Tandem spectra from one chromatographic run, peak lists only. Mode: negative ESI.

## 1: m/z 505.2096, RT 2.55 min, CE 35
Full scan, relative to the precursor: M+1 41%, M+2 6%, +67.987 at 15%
489.7708 : 2
459.2041 : 6
441.1934 : 100
441.1581 : 3
390.2505 : 2
337.9399 : 2
281.7361 : 3
278.2093 : 2
222.1656 : 2
128.8374 : 2

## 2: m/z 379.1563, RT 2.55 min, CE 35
379.1561 : 21
257.9875 : 4
242.9423 : 18
174.9551 : 100
154.1376 : 4
146.9604 : 37
116.9277 : 14
99.9252 : 7
85.8921 : 4

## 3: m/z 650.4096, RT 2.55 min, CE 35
650.4127 : 100
347.2311 : 40
305.2560 : 42
279.2314 : 94
255.2292 : 37
237.7542 : 46
157.9857 : 40
101.9836 : 34

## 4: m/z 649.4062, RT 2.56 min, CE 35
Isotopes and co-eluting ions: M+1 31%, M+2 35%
649.4072 : 100
600.0474 : 14
552.6956 : 12
509.5467 : 16
471.3326 : 13
463.9145 : 12
420.3567 : 13
247.1167 : 15
113.0602 : 18
98.0987 : 12

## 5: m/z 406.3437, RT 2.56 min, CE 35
348.1595 : 29
332.2681 : 100
304.2511 : 27
249.0414 : 33
209.9353 : 30
201.9489 : 30
89.0915 : 30

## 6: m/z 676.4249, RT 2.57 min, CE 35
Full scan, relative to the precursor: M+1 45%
607.8536 : 99
341.1882 : 95
336.7451 : 88
329.0430 : 100
238.9271 : 88
192.0386 : 90
139.1535 : 88
102.8530 : 83
83.0271 : 94

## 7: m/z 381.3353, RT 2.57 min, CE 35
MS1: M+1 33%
381.3357 : 100
363.3241 : 8
244.8873 : 11
185.8952 : 6
176.8998 : 10
129.1065 : 5
102.9560 : 5
87.0828 : 6

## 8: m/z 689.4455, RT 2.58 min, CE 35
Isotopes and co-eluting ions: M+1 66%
643.3849 : 32
609.4124 : 42
553.3376 : 55
466.5042 : 41
440.0195 : 30
369.0326 : 29
277.1273 : 75
166.9696 : 30
127.9893 : 29
113.0600 : 100

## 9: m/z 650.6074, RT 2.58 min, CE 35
571.2761 : 12
445.4910 : 14
421.3591 : 16
419.3513 : 18
335.2152 : 12
279.2317 : 100
236.8059 : 11
213.0774 : 12
174.9556 : 16
79.0354 : 11

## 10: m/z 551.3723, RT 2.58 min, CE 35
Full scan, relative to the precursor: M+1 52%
514.1710 : 12
506.2899 : 32
464.3599 : 23
291.7729 : 12
262.8469 : 12
162.0479 : 12
124.0238 : 12
112.9850 : 100
84.8835 : 12

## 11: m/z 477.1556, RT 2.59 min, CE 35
477.1563 : 100
431.3149 : 21
409.1889 : 30
400.0722 : 21
394.4858 : 23
253.9166 : 25
252.1752 : 23
163.8605 : 23

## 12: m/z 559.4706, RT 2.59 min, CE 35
543.5391 : 11
354.3749 : 11
279.2315 : 100
258.1313 : 11
203.0296 : 9
186.9301 : 11
125.1485 : 12
112.9849 : 82
74.0848 : 11

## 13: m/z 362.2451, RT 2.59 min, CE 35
288.3481 : 37
175.9037 : 38
171.0666 : 36
61.9880 : 100

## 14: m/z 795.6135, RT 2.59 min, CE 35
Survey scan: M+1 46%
728.5704 : 7
665.2360 : 8
649.0715 : 7
419.3511 : 100
333.7461 : 6
271.3107 : 6
250.2501 : 6
218.9303 : 6
196.9103 : 6
178.0864 : 6

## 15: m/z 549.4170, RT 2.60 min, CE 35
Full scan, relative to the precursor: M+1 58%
549.4177 : 100
420.3563 : 14
368.7887 : 11
361.2007 : 10
319.2255 : 9
224.8777 : 9
196.2510 : 11
161.9657 : 11
137.1451 : 9
74.0642 : 11

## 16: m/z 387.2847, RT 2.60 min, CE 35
358.7646 : 82
334.8534 : 78
303.1588 : 100
294.9639 : 75
216.8507 : 99
109.0853 : 78

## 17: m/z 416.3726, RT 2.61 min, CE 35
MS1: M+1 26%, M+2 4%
413.9070 : 27
370.2945 : 49
269.1783 : 30
188.0649 : 33
84.0085 : 100

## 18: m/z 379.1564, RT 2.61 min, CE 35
379.1563 : 15
350.0721 : 4
320.1581 : 4
292.8008 : 4
242.9423 : 10
189.2157 : 4
174.9551 : 100
146.9603 : 30
116.9279 : 6
99.9252 : 4

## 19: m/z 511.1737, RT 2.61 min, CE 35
465.1685 : 86
433.2147 : 10
355.6955 : 10
333.0718 : 100
328.3723 : 9
315.0611 : 26
245.0111 : 35
238.9301 : 15
158.1122 : 10
102.9562 : 14

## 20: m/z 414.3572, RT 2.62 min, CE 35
347.1922 : 96
314.6844 : 85
295.1258 : 100
110.9017 : 95
94.9226 : 97
68.0969 : 94

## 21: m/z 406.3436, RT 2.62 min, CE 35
399.4501 : 28
396.7662 : 25
332.2688 : 100
299.2143 : 33
202.1665 : 30
175.8536 : 22
127.8344 : 23
65.0721 : 28

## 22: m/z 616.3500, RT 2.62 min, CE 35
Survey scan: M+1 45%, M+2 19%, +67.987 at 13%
571.3473 : 71
555.3140 : 11
481.2981 : 100
480.2955 : 30
463.2856 : 11
376.2390 : 11
364.7088 : 9
248.2873 : 9
238.8253 : 10
172.0692 : 9

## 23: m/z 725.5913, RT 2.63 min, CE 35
704.2665 : 40
279.2334 : 100
144.0234 : 33
139.0300 : 31
112.0015 : 30

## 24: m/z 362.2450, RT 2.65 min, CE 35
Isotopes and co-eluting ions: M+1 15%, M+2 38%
326.2478 : 22
173.4039 : 100
159.4852 : 13
149.5502 : 12
65.4635 : 15
65.2753 : 13
64.5937 : 14
61.9879 : 29

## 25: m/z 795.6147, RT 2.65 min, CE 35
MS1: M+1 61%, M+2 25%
724.4263 : 9
719.1348 : 9
419.3510 : 100
403.1740 : 8
237.9731 : 9
218.8121 : 8
216.0275 : 7
177.9333 : 9
150.1521 : 7
136.0525 : 7

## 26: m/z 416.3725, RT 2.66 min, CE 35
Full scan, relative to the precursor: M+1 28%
389.8228 : 28
370.2937 : 86
233.2334 : 37
231.8602 : 38
229.9451 : 30
206.8186 : 28
123.0583 : 28
103.9895 : 28
84.0086 : 100
77.8736 : 29

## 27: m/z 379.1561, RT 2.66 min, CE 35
379.1570 : 16
358.8032 : 4
319.9775 : 4
283.2997 : 4
242.9420 : 20
174.9551 : 100
146.9603 : 35
116.9279 : 11
92.8968 : 5
63.9131 : 4

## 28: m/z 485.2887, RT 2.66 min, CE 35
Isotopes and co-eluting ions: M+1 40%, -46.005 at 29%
439.2833 : 100
386.1021 : 5
330.9953 : 6
248.9865 : 7
218.2594 : 5
189.0240 : 6
137.8336 : 6
116.1558 : 6
99.9542 : 5

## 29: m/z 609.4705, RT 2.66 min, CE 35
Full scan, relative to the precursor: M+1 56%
609.4716 : 95
382.3794 : 12
369.7865 : 11
322.3539 : 10
313.2367 : 100
311.2194 : 12
134.0127 : 10
103.0066 : 10

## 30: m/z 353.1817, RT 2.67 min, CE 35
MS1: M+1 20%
331.5770 : 17
173.4129 : 23
173.4038 : 100
103.3373 : 15
102.3433 : 20
98.5295 : 14

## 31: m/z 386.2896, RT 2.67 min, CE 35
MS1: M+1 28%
345.3125 : 82
193.9591 : 73
162.1665 : 64
117.1059 : 70
112.9850 : 100
75.9171 : 72
71.0221 : 92

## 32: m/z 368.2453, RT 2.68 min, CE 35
324.0918 : 100
296.0971 : 65
268.0653 : 33
266.0142 : 15
254.0503 : 18
226.0190 : 16
224.0759 : 87
199.0445 : 37
183.0494 : 25
181.0343 : 21

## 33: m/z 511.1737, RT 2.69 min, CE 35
465.1689 : 100
333.0719 : 86
315.0610 : 38
306.9174 : 23
306.8560 : 19
260.8814 : 23
238.9303 : 30
216.1799 : 16
116.0851 : 15
102.9562 : 29

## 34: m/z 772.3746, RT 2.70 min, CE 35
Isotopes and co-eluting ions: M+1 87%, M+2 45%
762.4535 : 34
726.4763 : 36
594.3789 : 100
499.4962 : 35
462.2844 : 51
264.8296 : 33
259.0897 : 26
246.0273 : 26
158.9748 : 64
100.9329 : 61

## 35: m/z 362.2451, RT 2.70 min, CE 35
326.2477 : 54
274.8453 : 43
245.7578 : 49
68.0319 : 43
61.9879 : 100

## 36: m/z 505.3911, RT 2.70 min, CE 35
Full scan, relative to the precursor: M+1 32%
505.3911 : 100
497.9093 : 3
334.2638 : 3
324.3457 : 3
262.7565 : 3
164.9265 : 5
112.1311 : 2
96.9594 : 10
84.0895 : 3
81.1085 : 2

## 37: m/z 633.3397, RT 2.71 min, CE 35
607.8235 : 98
494.5919 : 96
460.8506 : 99
431.2605 : 96
286.1690 : 85
276.8951 : 95
213.8919 : 91
197.0320 : 89
158.9749 : 100
127.1357 : 83

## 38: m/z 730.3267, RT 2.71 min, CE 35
684.4363 : 100
594.3876 : 53
552.3372 : 77
462.2872 : 99
455.7126 : 27
365.7285 : 29
158.9757 : 68
115.9205 : 32
100.9337 : 78
92.0901 : 27

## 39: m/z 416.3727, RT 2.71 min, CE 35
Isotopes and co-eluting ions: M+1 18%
323.9997 : 23
303.1179 : 24
244.0121 : 21
157.0118 : 19
99.9425 : 23
87.0897 : 22
84.0085 : 100

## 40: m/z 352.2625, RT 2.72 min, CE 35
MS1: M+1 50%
352.2625 : 100
299.2512 : 20
195.9132 : 19
151.1276 : 17
137.8367 : 17
70.0059 : 16

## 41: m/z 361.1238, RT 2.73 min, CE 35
228.2907 : 9
170.0930 : 8
129.8909 : 9
61.9879 : 100

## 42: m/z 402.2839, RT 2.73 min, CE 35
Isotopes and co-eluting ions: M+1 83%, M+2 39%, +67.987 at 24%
355.0805 : 36
346.1798 : 30
326.2687 : 54
254.2479 : 94
240.8804 : 33
187.2290 : 37
136.0888 : 30
129.9749 : 100
101.0240 : 37
71.0135 : 42

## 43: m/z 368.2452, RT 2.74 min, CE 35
324.0918 : 100
296.0972 : 36
268.0661 : 14
266.0141 : 10
254.0510 : 10
251.9975 : 12
224.0760 : 57
199.0447 : 30
183.0494 : 14
156.9977 : 9

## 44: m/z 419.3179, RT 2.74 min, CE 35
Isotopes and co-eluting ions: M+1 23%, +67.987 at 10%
364.1921 : 19
357.2829 : 30
330.2508 : 22
320.8272 : 20
158.9595 : 22
148.9561 : 21
147.9786 : 20
122.0327 : 21
89.9906 : 20
89.0238 : 100

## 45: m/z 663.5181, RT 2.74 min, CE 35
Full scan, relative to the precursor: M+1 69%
663.5185 : 100
649.7641 : 13
648.6288 : 13
583.6752 : 16
579.6112 : 14
470.4105 : 15
339.1373 : 13
331.2626 : 24
229.0357 : 13
184.0789 : 13

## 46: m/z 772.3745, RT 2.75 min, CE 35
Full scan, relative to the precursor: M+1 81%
726.4772 : 39
594.3812 : 100
585.5491 : 33
462.2861 : 78
279.8823 : 30
273.8350 : 28
227.7362 : 25
158.9747 : 46
115.9199 : 37
100.9329 : 91

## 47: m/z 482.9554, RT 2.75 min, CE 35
345.4201 : 100
225.8205 : 90
190.8920 : 96
190.2399 : 95
136.0674 : 95
128.9874 : 90
100.9841 : 95

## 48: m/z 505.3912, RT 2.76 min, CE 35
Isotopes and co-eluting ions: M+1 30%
505.3914 : 100
461.3412 : 3
407.0041 : 2
169.1544 : 2
123.1329 : 2
103.1114 : 2
96.9626 : 2
96.9594 : 7
79.0412 : 2

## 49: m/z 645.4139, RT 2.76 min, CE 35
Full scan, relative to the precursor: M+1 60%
566.1229 : 15
557.3984 : 100
518.9380 : 16
449.3398 : 24
427.5226 : 15
330.1092 : 16
304.9127 : 18
229.1168 : 13
206.8786 : 16
175.9745 : 16

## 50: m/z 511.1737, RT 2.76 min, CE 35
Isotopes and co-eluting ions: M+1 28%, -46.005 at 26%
465.1689 : 40
344.8444 : 9
333.0718 : 100
315.0613 : 48
306.9174 : 17
260.8795 : 9
238.9303 : 13
225.9981 : 13
158.9750 : 10
102.9560 : 17

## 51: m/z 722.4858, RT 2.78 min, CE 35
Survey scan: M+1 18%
722.4908 : 100
683.3361 : 8
648.5555 : 11
521.4041 : 9
492.8770 : 8
425.1178 : 9
350.8492 : 8
270.9338 : 8
137.9076 : 7
90.9021 : 8

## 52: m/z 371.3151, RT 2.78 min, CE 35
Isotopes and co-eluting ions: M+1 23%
371.3155 : 100
342.1079 : 12
285.0822 : 12
267.0040 : 12
242.0855 : 11
234.8597 : 11
214.0139 : 11
190.8893 : 11
84.9148 : 13
65.9698 : 10

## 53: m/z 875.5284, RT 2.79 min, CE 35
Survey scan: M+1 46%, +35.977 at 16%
875.5281 : 100
615.3476 : 21
581.1360 : 12
564.1326 : 15
397.1877 : 13
355.1763 : 11
307.1533 : 16
279.9452 : 10
277.1791 : 16
103.8814 : 9

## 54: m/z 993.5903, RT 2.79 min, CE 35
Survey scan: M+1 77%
946.4673 : 11
718.4955 : 9
612.3822 : 10
475.0897 : 11
395.2420 : 100
393.2047 : 9
298.8757 : 8
294.8959 : 9
230.9828 : 9
162.0612 : 8

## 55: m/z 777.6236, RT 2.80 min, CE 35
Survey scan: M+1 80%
349.3506 : 14
331.2625 : 100
169.1579 : 12
152.1045 : 12
125.8303 : 11
109.9195 : 8
109.8527 : 8
92.0857 : 7

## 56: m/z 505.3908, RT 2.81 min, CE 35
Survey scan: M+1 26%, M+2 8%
505.3914 : 100
502.9513 : 2
487.4161 : 2
461.3411 : 10
288.1891 : 2
200.0784 : 2
147.1176 : 2
114.0892 : 2
96.9594 : 8
87.9406 : 2

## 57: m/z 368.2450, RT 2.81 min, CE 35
324.0916 : 100
296.0973 : 71
268.0659 : 28
264.0354 : 17
224.0760 : 83
199.0445 : 50
183.0495 : 15
181.0341 : 12
179.0183 : 11
156.9978 : 23

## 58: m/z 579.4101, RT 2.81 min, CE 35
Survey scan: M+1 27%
533.4051 : 100
424.8788 : 8
295.1758 : 40
291.9763 : 7
277.7012 : 7
269.1607 : 18
134.9725 : 8
113.0713 : 10
105.0307 : 7
79.9854 : 7

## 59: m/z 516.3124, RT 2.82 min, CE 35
404.3156 : 29
337.6825 : 37
331.2624 : 100
206.1182 : 29
182.8507 : 32
174.9548 : 59
75.0531 : 29
70.9385 : 29

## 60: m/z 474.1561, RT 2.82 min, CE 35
474.1563 : 100
433.2554 : 14
244.9846 : 13
176.1243 : 13
128.0170 : 13

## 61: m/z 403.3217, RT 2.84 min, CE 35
393.4102 : 77
345.0340 : 100
289.9905 : 80
222.0270 : 93
158.0608 : 89
115.0971 : 82
103.0896 : 71
95.9770 : 72

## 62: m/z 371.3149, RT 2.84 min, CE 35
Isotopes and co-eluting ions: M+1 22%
371.3150 : 100
339.1630 : 4
246.0028 : 3
211.1414 : 3
204.1763 : 3
184.7789 : 3
167.1109 : 3
150.0184 : 3
75.0083 : 6

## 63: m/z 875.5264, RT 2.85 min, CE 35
875.5225 : 100
730.0153 : 18
709.1348 : 17
610.3091 : 22
568.4231 : 19
550.9064 : 18
396.4004 : 19
335.9884 : 22
247.9668 : 18
160.1461 : 15

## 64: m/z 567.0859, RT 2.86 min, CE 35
521.4060 : 57
426.9085 : 13
299.0249 : 100
283.1762 : 36
268.1996 : 12
265.1664 : 16
250.9683 : 11
204.9691 : 11
199.0113 : 11
158.9772 : 13

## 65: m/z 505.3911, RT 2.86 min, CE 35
505.3914 : 100
487.5688 : 17
480.9126 : 18
267.7914 : 17
242.1922 : 19
232.9220 : 17
206.0025 : 16
109.0167 : 19

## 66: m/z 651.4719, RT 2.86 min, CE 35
607.4608 : 100
432.3737 : 26
385.8841 : 24
368.3632 : 24
281.2479 : 37
122.0485 : 21
100.9388 : 27

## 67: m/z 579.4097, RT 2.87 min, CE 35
579.4141 : 8
535.6971 : 8
533.4050 : 100
497.8367 : 7
488.1237 : 7
303.3554 : 7
299.2762 : 13
298.2738 : 11
295.1758 : 41
269.1605 : 28

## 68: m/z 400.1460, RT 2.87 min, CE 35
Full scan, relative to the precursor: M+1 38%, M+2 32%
400.1459 : 100
389.6927 : 29
316.3630 : 24
125.9562 : 20
118.8992 : 22
99.9253 : 30

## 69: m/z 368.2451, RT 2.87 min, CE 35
324.0918 : 100
296.0969 : 59
268.0660 : 22
266.0141 : 11
254.0502 : 10
251.9978 : 9
224.0760 : 50
199.0444 : 26
183.0500 : 10
156.9976 : 15

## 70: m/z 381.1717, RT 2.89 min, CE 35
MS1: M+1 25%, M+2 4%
381.1721 : 100
369.1722 : 3
351.1626 : 2
337.1826 : 3
319.1725 : 2
116.9278 : 39
115.9200 : 5
100.9329 : 8
99.9251 : 14
84.9381 : 5

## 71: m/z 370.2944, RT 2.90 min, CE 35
343.9429 : 79
326.0889 : 100
106.0883 : 77
101.9683 : 90

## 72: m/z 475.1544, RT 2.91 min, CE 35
475.1558 : 100
364.1716 : 24
209.0448 : 21
188.9783 : 18
186.9282 : 32
165.0620 : 23
165.0549 : 70
84.9918 : 17

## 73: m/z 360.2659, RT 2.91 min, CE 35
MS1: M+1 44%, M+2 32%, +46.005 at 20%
281.0220 : 3
236.1041 : 5
221.1537 : 3
160.0534 : 3
61.9878 : 100

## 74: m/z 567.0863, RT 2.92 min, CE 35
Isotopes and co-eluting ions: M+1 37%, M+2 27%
521.4056 : 30
345.1487 : 21
299.0250 : 100
104.9936 : 19

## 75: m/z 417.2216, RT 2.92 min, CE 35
349.2346 : 57
281.2477 : 100
149.9002 : 34
84.0086 : 88

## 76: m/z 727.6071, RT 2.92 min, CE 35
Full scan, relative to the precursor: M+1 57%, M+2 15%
568.0127 : 4
481.2983 : 5
467.3089 : 5
428.2869 : 4
281.2491 : 100
224.0645 : 6
213.1553 : 5
141.8148 : 4
121.9171 : 4

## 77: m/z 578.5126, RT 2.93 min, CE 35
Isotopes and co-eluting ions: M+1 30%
578.5129 : 100
423.4248 : 3
420.3848 : 3
395.6959 : 3
384.1588 : 3
369.7451 : 3
307.2714 : 3
298.2733 : 9
281.1845 : 3
156.0578 : 3

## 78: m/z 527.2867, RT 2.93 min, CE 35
481.2825 : 37
412.8789 : 12
391.2327 : 100
390.8898 : 14
322.9029 : 51
322.8424 : 11
276.9068 : 10
254.9155 : 54
186.9371 : 10
186.9285 : 38

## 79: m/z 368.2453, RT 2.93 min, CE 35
324.0916 : 100
296.0968 : 68
292.8263 : 8
268.0658 : 24
266.0140 : 22
224.0760 : 72
199.0444 : 37
183.0493 : 20
181.0346 : 12
156.9975 : 17

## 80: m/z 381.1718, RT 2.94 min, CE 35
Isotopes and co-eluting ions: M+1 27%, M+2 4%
381.1719 : 100
369.1727 : 2
351.1613 : 1
337.1819 : 3
244.8864 : 2
116.9277 : 41
115.9199 : 6
100.9329 : 9
99.9251 : 14
84.9380 : 5

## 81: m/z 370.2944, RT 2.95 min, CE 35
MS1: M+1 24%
284.7396 : 9
201.4581 : 9
187.5829 : 8
176.5753 : 8
173.4077 : 100
112.9850 : 10
102.6889 : 9
99.4080 : 8
99.2218 : 10
97.2552 : 9

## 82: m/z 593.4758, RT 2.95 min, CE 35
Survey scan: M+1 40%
593.4767 : 100
575.4666 : 11
547.4203 : 14
361.0199 : 6
336.2565 : 6
313.2370 : 35
297.2420 : 51
295.2265 : 26
283.1771 : 6
235.1628 : 6

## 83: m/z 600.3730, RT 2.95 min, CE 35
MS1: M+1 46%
554.3668 : 100
513.4317 : 44
508.3276 : 81
480.2923 : 55
464.2724 : 60
441.3162 : 44
405.8165 : 42
369.0926 : 41
128.1619 : 42
114.9267 : 38

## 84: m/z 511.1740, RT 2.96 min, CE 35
465.1687 : 65
424.7766 : 7
333.0717 : 100
315.0612 : 31
276.3117 : 7
260.8805 : 8
225.9985 : 14
210.0041 : 9
184.0428 : 11
102.9562 : 23

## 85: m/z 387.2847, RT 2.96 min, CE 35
341.1960 : 100
326.3676 : 49
251.8696 : 49
223.2597 : 59
180.9209 : 46
167.8007 : 53
103.1378 : 55
93.8886 : 44
83.0591 : 48
74.0950 : 45

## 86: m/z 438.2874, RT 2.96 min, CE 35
196.9609 : 92
195.8360 : 96
103.0661 : 89
86.9795 : 100
83.8735 : 89

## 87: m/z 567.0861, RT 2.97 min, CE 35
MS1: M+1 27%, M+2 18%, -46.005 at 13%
501.2900 : 35
405.3469 : 32
355.2625 : 32
299.0253 : 100
278.9043 : 31
91.9667 : 29
83.0962 : 29

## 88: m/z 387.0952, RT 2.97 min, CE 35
331.8210 : 63
310.7617 : 61
268.1967 : 65
260.8728 : 58
260.1685 : 60
216.9275 : 56
179.8248 : 57
165.0399 : 100
122.8703 : 66
104.1157 : 60

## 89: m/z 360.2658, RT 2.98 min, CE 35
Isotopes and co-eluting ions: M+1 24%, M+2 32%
336.0575 : 86
330.0368 : 82
304.7730 : 87
240.8587 : 75
215.1886 : 80
110.9050 : 100
95.0118 : 82

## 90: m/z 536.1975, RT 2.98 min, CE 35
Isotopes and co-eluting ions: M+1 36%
525.7938 : 19
490.1920 : 83
448.3979 : 18
438.4770 : 18
370.1830 : 19
358.0956 : 100
253.0381 : 21
225.9984 : 45
225.9204 : 17
202.0239 : 20

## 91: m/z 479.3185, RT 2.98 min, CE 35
479.3184 : 100
411.2046 : 10
389.1090 : 9
272.8747 : 7
212.2017 : 9
179.1638 : 8
176.8471 : 11
96.9596 : 18
81.9930 : 8

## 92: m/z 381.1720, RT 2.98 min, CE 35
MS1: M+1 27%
381.1720 : 100
337.1825 : 4
329.1474 : 2
244.8860 : 5
176.8998 : 4
116.9278 : 43
115.9202 : 3
100.9330 : 5
99.9251 : 15
84.9380 : 6

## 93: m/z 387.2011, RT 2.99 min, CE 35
341.1969 : 65
275.0070 : 48
260.8722 : 53
234.1264 : 49
165.0400 : 100
151.0487 : 50
149.0078 : 61
120.0654 : 61
120.0484 : 44
107.8655 : 42

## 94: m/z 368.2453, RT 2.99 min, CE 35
324.0919 : 100
296.0969 : 82
268.0656 : 26
251.9972 : 13
226.0184 : 10
224.0761 : 76
199.0446 : 26
183.0494 : 24
181.0345 : 13
156.9981 : 11

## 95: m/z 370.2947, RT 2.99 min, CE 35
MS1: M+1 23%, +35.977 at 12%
354.7228 : 67
272.7294 : 60
224.1587 : 56
201.0411 : 64
166.7994 : 66
112.9849 : 100
93.8662 : 70
66.9865 : 60

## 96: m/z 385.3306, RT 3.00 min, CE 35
385.3309 : 48
248.9591 : 10
248.8987 : 27
214.0049 : 4
180.9722 : 13
180.9204 : 8
180.9117 : 28
131.1095 : 4
112.9850 : 100
75.0084 : 6

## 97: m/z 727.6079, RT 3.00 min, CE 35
422.4821 : 13
377.9604 : 12
281.2492 : 100
136.8572 : 13
84.0089 : 13

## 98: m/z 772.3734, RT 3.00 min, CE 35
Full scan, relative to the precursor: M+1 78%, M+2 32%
726.4788 : 79
671.5228 : 23
594.3814 : 100
589.7847 : 21
462.2830 : 45
447.8266 : 20
353.7075 : 19
312.3003 : 20
158.9745 : 76
100.9330 : 42

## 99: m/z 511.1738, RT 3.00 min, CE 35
465.1690 : 68
453.5182 : 11
408.7124 : 12
371.4153 : 11
333.0718 : 100
315.0614 : 16
260.8812 : 17
238.9306 : 18
228.0143 : 18
102.9563 : 16

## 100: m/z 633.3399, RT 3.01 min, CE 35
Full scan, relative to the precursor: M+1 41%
556.7506 : 95
397.8758 : 92
352.8484 : 97
287.7941 : 90
189.9460 : 83
180.8441 : 92
106.0386 : 100
80.8920 : 83

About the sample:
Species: Homo sapiens
Mass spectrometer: Obitrap ID-X Tribrid
Study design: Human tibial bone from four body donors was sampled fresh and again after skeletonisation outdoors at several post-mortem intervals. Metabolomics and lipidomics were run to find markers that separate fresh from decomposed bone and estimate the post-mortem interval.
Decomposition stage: Skeletonised
Time: 790 days post-mortem
Clinical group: deceased body donor
Material: tibial bone
Method: HILIC, negative ESI, metabolomics
Study: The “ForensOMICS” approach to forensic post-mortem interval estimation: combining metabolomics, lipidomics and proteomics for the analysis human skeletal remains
